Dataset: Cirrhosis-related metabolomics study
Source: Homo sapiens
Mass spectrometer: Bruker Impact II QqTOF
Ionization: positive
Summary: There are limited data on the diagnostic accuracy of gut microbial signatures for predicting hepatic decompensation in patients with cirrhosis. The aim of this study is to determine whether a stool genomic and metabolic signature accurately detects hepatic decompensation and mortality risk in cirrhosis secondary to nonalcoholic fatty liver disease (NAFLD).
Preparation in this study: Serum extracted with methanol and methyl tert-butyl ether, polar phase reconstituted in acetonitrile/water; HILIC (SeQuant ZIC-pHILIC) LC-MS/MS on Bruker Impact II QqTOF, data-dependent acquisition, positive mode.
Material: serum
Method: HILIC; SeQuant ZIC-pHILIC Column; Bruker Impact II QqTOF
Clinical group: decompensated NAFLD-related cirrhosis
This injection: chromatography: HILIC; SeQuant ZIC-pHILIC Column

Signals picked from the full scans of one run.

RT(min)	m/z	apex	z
4.79	149.065	1.3e3	-
4.79	498.351	1.3e3	-
4.79	648.248	9.8e2	-
4.79	139.080	8.8e2	-
4.79	528.270	8.2e2	-
4.79	116.074	7.2e2	-
4.79	847.206	5.5e2	-
4.84	189.117	2.0e3	-
4.84	167.075	1.4e3	-
4.84	824.185	1.1e3	-
4.84	650.261	9.3e2	-
4.84	783.476	8.7e2	-
4.84	121.068	8.5e2	-
4.84	461.162	8.3e2	-
4.84	748.140	7.7e2	-
4.84	443.153	7.4e2	-
4.84	530.285	4.9e2	-
4.89	600.262	1.2e3	-
4.89	745.325	9.5e2	-
4.89	777.944	8.4e2	-
4.89	826.579	8.3e2	-
4.89	746.028	6.0e2	-
4.94	271.168	2.5e3	-
4.94	539.118	1.9e3	-
4.94	772.344	6.6e2	-
4.99	599.260	1.6e3	-
4.99	809.574	1.3e3	-
4.99	750.535	1.1e3	-
4.99	748.729	9.1e2	-
4.99	804.368	8.2e2	-
4.99	778.147	6.8e2	-
4.99	745.709	6.0e2	-
5.03	526.272	1.5e3	-
5.03	146.064	1.3e3	-
5.03	541.116	1.2e3	-
5.03	794.766	9.8e2	-
5.03	682.489	9.7e2	-
5.03	711.508	9.3e2	-
5.03	766.343	7.8e2	-
5.03	807.576	6.5e2	-
5.03	874.416	5.9e2	-
5.08	155.111	1.5e3	-
5.08	809.967	1.4e3	-
5.08	709.172	1.0e3	-
5.08	765.748	8.8e2	-
5.08	780.945	7.5e2	-
5.08	755.369	6.6e2	-
5.13	996.630	2.3e3	1
5.13	253.134	2.1e3	-
5.13	173.121	1.5e3	-
5.13	818.382	9.2e2	-
5.13	724.516	8.4e2	-
5.13	689.829	7.6e2	-
5.13	682.329	6.6e2	-
5.18	810.173	1.2e3	-
5.18	801.365	1.1e3	-
5.18	783.486	1.1e3	-
5.18	702.166	1.0e3	-
5.18	696.996	1.0e3	-
5.18	600.269	9.9e2	-
5.18	818.783	9.2e2	-
5.23	782.880	1.1e3	-
5.23	873.619	1.0e3	-
5.23	145.053	1.0e3	-
5.23	947.672	9.5e2	-
5.23	714.344	9.1e2	-
5.23	762.706	8.9e2	-
5.23	755.710	7.3e2	-
5.28	738.689	1.6e3	-
5.28	699.832	1.1e3	-
5.28	786.758	8.8e2	-
5.33	789.553	1.8e3	-
5.33	746.024	1.4e3	2
5.33	842.190	1.3e3	-
5.33	795.360	1.3e3	-
5.33	602.385	1.2e3	-
5.33	844.798	1.2e3	-
5.33	798.364	1.1e3	-
5.33	723.512	1.1e3	-
5.33	757.870	1.1e3	-
5.33	888.826	9.9e2	-
5.33	722.007	9.8e2	-
5.38	844.597	1.6e3	-
5.38	721.514	1.5e3	3
5.38	767.545	1.5e3	3
5.38	795.162	1.3e3	-
5.38	789.726	1.3e3	-
5.38	824.179	1.3e3	-
5.38	748.196	1.3e3	-
5.38	859.606	1.3e3	-
5.38	716.841	1.3e3	-
5.38	885.824	1.2e3	-
5.38	853.204	1.2e3	1
5.38	832.988	1.2e3	-
5.38	774.728	9.7e2	-
5.38	835.783	9.6e2	-
5.38	782.221	9.6e2	-
5.38	709.497	8.5e2	-
5.43	809.775	1.8e3	-
5.43	789.559	1.7e3	-
5.43	812.769	1.5e3	-
5.43	801.566	1.5e3	3
5.43	736.023	1.4e3	3
5.43	803.768	1.3e3	-
5.43	850.203	1.3e3	-
5.43	799.560	1.2e3	-
5.43	829.989	1.2e3	-
5.43	709.505	1.2e3	-
5.43	862.205	1.2e3	-
5.43	724.176	1.2e3	-
5.43	707.002	1.2e3	3
5.43	780.357	1.2e3	-
5.43	741.024	1.2e3	-
5.43	731.183	1.1e3	3
5.43	743.857	1.1e3	-
5.43	711.671	1.1e3	-
5.43	818.974	1.1e3	-
5.43	147.082	1.1e3	-
5.43	769.539	1.1e3	-
5.43	728.513	1.1e3	3
5.43	780.050	1.0e3	-
5.43	704.341	9.8e2	-
5.43	867.811	9.7e2	-
5.43	856.000	9.3e2	-
5.43	697.329	8.8e2	-
5.43	814.570	7.8e2	-
5.48	865.607	2.0e3	-
5.48	818.577	1.8e3	-
5.48	226.112	1.7e3	-
5.48	897.629	1.7e3	-
5.48	856.602	1.6e3	-
5.48	833.587	1.6e3	-
5.48	841.988	1.6e3	-
5.48	760.537	1.6e3	2
5.48	841.796	1.6e3	-
5.48	847.797	1.6e3	-
5.48	801.166	1.5e3	-
5.48	748.364	1.5e3	3
5.48	847.396	1.5e3	-
5.48	923.649	1.5e3	-
5.48	850.402	1.5e3	-
5.48	836.589	1.4e3	-
5.48	871.016	1.4e3	-
5.48	874.217	1.4e3	-
5.48	755.700	1.4e3	3
5.48	865.211	1.4e3	-
5.48	745.861	1.4e3	3
5.48	853.799	1.4e3	-
5.48	711.840	1.4e3	-
5.48	784.554	1.4e3	3
5.48	738.359	1.4e3	2
5.48	862.407	1.4e3	-
5.48	746.519	1.3e3	-
5.48	821.185	1.3e3	-
5.48	833.386	1.3e3	-
5.48	894.431	1.3e3	-
5.48	838.993	1.3e3	-
5.48	821.777	1.3e3	-
5.48	870.612	1.3e3	-
5.48	726.352	1.3e3	3
5.48	731.682	1.3e3	-
5.48	812.377	1.3e3	-
5.48	824.382	1.3e3	-
5.48	821.386	1.3e3	-
5.48	868.013	1.3e3	-
5.48	839.187	1.3e3	-
5.48	757.541	1.3e3	2
5.48	733.440	1.2e3	-
5.48	839.584	1.2e3	-
5.48	800.565	1.2e3	-
5.48	877.014	1.2e3	-
5.48	779.885	1.2e3	3
5.48	850.993	1.2e3	-
5.48	719.013	1.2e3	3
5.48	859.206	1.2e3	-
5.48	870.813	1.2e3	-
5.48	728.683	1.2e3	3
5.48	762.718	1.2e3	-
5.48	830.576	1.2e3	-
5.48	762.533	1.1e3	3
5.48	714.342	1.1e3	-
5.48	830.391	1.1e3	-
5.48	803.969	1.1e3	-
5.48	876.614	1.1e3	-
5.48	882.818	1.1e3	-
5.48	877.615	1.1e3	-
5.48	859.411	1.1e3	-
5.48	701.998	1.1e3	2
5.48	826.985	1.1e3	-
5.48	818.178	1.1e3	-
5.48	792.220	1.1e3	-
5.48	770.376	1.0e3	-
5.48	714.173	1.0e3	3
5.48	809.403	1.0e3	-
5.48	906.234	1.0e3	-
5.48	792.061	1.0e3	-
5.48	906.038	1.0e3	-
5.48	777.881	9.9e2	-
5.48	865.012	9.8e2	-
5.48	912.040	9.7e2	-
5.48	767.708	9.7e2	3
5.48	799.399	9.6e2	-
5.48	967.671	9.6e2	-
5.48	797.227	9.3e2	3
5.48	908.640	9.0e2	-
5.48	617.269	8.9e2	-
5.48	285.129	8.9e2	-
5.53	806.569	2.5e3	-
5.53	821.578	2.4e3	-
5.53	765.541	2.1e3	-
5.53	765.373	1.9e3	2
5.53	809.569	1.9e3	-
5.53	838.591	1.8e3	-
5.53	794.562	1.8e3	-
5.53	755.532	1.8e3	3
5.53	782.554	1.7e3	-
5.53	804.562	1.7e3	-
5.53	862.605	1.7e3	-
5.53	879.618	1.7e3	-
5.53	733.686	1.7e3	3
5.53	836.388	1.6e3	-
5.53	856.799	1.6e3	-
5.53	847.589	1.6e3	-
5.53	853.600	1.6e3	-
5.53	891.623	1.6e3	-
5.53	874.013	1.6e3	-
5.53	824.580	1.5e3	-
5.53	882.619	1.5e3	-
5.53	894.629	1.5e3	-
5.53	774.548	1.5e3	-
5.53	880.019	1.5e3	-
5.53	841.594	1.5e3	-
5.53	833.186	1.5e3	-
5.53	783.550	1.5e3	-
5.53	836.189	1.5e3	-
5.53	868.411	1.5e3	-
5.53	827.582	1.4e3	-
5.53	733.853	1.4e3	3
5.53	787.721	1.4e3	-
5.53	772.546	1.4e3	2
5.53	741.189	1.4e3	-
5.53	815.577	1.4e3	1
5.53	920.647	1.4e3	-
5.53	758.369	1.4e3	-
5.53	903.234	1.4e3	-
5.53	811.570	1.4e3	-
5.53	812.574	1.4e3	-
5.53	894.827	1.4e3	-
5.53	760.708	1.4e3	-
5.53	868.209	1.4e3	-
5.53	903.639	1.4e3	-
5.53	784.724	1.4e3	3
5.53	491.173	1.4e3	-
5.53	806.969	1.4e3	-
5.53	827.385	1.3e3	-
5.53	848.193	1.3e3	-
5.53	827.182	1.3e3	-
5.53	736.190	1.3e3	3
5.53	812.973	1.3e3	-
5.53	856.405	1.3e3	-
5.53	743.360	1.3e3	3
5.53	906.634	1.3e3	-
5.53	847.995	1.3e3	-
5.53	719.179	1.3e3	3
5.53	806.773	1.3e3	-
5.53	885.620	1.2e3	-
5.53	721.349	1.2e3	3
5.53	738.524	1.2e3	3
5.53	871.210	1.2e3	-
5.53	772.713	1.2e3	3
5.53	724.014	1.2e3	3
5.53	886.017	1.2e3	-
5.53	800.478	1.2e3	-
5.53	789.890	1.2e3	-
5.53	882.422	1.2e3	-
5.53	917.845	1.2e3	-
5.53	719.505	1.2e3	-
5.53	873.817	1.2e3	-
5.53	883.018	1.2e3	-
5.53	897.431	1.2e3	-
5.53	865.402	1.2e3	-
5.53	758.204	1.2e3	3
5.53	824.784	1.2e3	-
5.53	926.653	1.1e3	-
5.53	750.696	1.1e3	3
5.53	746.361	1.1e3	-
5.53	815.778	1.1e3	-
5.53	765.702	1.1e3	-
5.53	763.039	1.1e3	-
5.53	853.999	1.1e3	-
5.53	804.167	1.1e3	-
5.53	839.390	1.1e3	-
5.53	844.996	1.1e3	-
5.53	782.388	1.1e3	-
5.53	760.867	1.0e3	-
5.53	900.429	1.0e3	-
5.53	770.210	1.0e3	-
5.53	877.217	1.0e3	-
5.53	743.192	9.9e2	3
5.53	707.499	9.9e2	-
5.53	912.638	9.6e2	-
5.53	773.215	9.6e2	-
5.53	753.030	9.4e2	3
5.53	774.884	9.3e2	3
5.53	714.667	9.1e2	-
5.58	726.515	1.5e3	3
5.58	750.527	1.4e3	3
5.58	868.605	1.4e3	-
5.58	787.218	1.3e3	3
5.58	753.199	1.2e3	3
5.58	871.609	1.2e3	-
5.58	865.805	1.2e3	-
5.58	777.721	1.1e3	-
5.58	797.059	1.1e3	3
5.58	739.022	1.0e3	-
5.58	880.418	1.0e3	-
5.58	717.004	1.0e3	-
5.58	967.684	1.0e3	-
5.58	724.509	1.0e3	-
5.58	807.063	8.4e2	2
5.68	947.658	2.1e3	-
5.68	412.290	1.7e3	-
5.68	952.672	1.5e3	-
5.68	284.121	1.4e3	-
5.68	809.296	1.3e3	-
5.68	965.672	1.2e3	-
5.68	228.201	1.1e3	-
5.73	206.086	1.5e3	-
5.73	121.126	1.4e3	-
5.73	204.092	1.1e3	-
5.73	876.571	1.1e3	-
5.73	637.378	6.7e2	-
5.78	639.393	1.7e3	-
5.78	151.103	1.5e3	-
5.78	832.481	1.4e3	-
5.78	156.070	9.8e2	-
5.78	923.364	9.3e2	-
5.78	778.311	9.0e2	-
5.78	695.396	7.3e2	-
5.78	806.474	6.2e2	-
5.78	668.248	6.1e2	-
5.78	681.492	5.6e2	-
5.78	561.388	5.6e2	-
5.83	675.359	2.3e3	1
5.83	214.095	2.1e3	-
5.83	788.450	1.9e3	1
5.83	816.481	1.4e3	1
5.83	495.167	1.4e3	-
5.83	480.316	1.4e3	-
5.83	502.299	1.2e3	-
5.83	478.206	1.1e3	-
5.83	645.409	9.8e2	-
5.83	684.425	9.4e2	-
5.83	509.343	9.0e2	-
5.83	570.362	8.9e2	-
5.83	550.395	7.8e2	-
5.83	538.359	6.8e2	-
5.83	534.332	6.0e2	-
5.83	647.221	5.4e2	-
5.83	593.372	5.4e2	-
5.83	634.268	5.2e2	-
5.83	469.359	5.1e2	-
5.83	598.293	5.0e2	-
5.83	601.347	4.6e2	-
5.88	546.361	2.3e3	1
5.88	547.312	1.5e3	-
5.88	518.332	1.4e3	1
5.88	525.339	1.1e3	-
5.88	601.274	1.1e3	-
5.88	611.385	1.0e3	-
5.88	584.272	7.9e2	-
5.88	79.078	7.3e2	-
5.88	562.307	6.8e2	-
5.88	631.247	6.0e2	-
5.88	650.446	5.4e2	-
5.93	546.364	2.4e3	1
5.93	682.412	1.2e3	-
5.93	654.238	1.2e3	1
5.93	574.367	9.4e2	-
5.93	628.403	7.0e2	-
5.93	820.459	6.1e2	-
5.93	610.368	5.8e2	-
5.93	756.561	5.6e2	-
5.93	552.337	3.8e2	-
5.98	644.405	2.3e3	-
5.98	612.384	1.7e3	1
5.98	533.333	1.6e3	-
5.98	540.371	1.1e3	-
5.98	608.356	9.6e2	-
5.98	131.121	9.3e2	-
5.98	665.253	7.5e2	-
5.98	628.380	7.3e2	-
5.98	159.052	7.2e2	-
5.98	686.438	6.5e2	-
5.98	697.433	6.1e2	-
5.98	654.385	6.1e2	-
5.98	906.598	5.3e2	-
5.98	630.275	4.8e2	-
6.03	623.366	1.4e3	1
6.03	199.088	1.3e3	-
